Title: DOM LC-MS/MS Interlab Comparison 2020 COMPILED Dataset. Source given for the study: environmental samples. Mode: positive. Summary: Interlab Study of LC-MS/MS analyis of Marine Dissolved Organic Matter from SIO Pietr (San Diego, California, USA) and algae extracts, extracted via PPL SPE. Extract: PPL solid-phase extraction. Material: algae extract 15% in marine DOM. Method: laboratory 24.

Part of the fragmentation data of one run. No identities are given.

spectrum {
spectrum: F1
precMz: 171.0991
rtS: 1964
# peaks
69.0701/7
71.9241/5
74.9203/5
75.9119/4
83.0857/6
97.0124/5
104.9252/5
109.1012/8
125.0963/7
138.8179/5
153.0914/10
171.0994/100
}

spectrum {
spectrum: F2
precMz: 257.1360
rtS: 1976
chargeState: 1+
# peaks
175.0847/6
257.1362/100
}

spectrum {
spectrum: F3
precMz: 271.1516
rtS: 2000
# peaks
66.9690/6
115.0939/6
215.2027/43
271.1523/100
}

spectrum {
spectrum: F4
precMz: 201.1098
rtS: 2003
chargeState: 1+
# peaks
56.9316/5
59.0276/5
61.0711/6
71.9206/7
120.1163/6
123.1167/15
169.1225/7
187.1321/7
201.1105/100
}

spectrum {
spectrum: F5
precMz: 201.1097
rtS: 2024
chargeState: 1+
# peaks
56.9405/4
62.0930/5
95.0856/8
97.9802/7
108.9336/6
123.1168/12
147.0005/6
151.0753/9
168.8030/6
179.8038/6
201.1103/100
}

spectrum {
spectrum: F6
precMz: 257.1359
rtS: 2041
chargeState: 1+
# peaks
52.9048/5
52.9585/6
61.9769/5
215.1801/34
257.1362/100
}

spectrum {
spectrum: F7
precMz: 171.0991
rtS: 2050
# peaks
56.0626/5
69.0700/6
72.0445/8
77.9524/5
89.0712/6
91.9160/6
97.0648/6
105.8790/6
127.8517/6
135.1165/6
154.0863/10
171.0992/100
}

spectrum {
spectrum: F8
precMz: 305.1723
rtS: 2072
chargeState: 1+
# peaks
71.0549/5
129.8680/5
305.1729/100
}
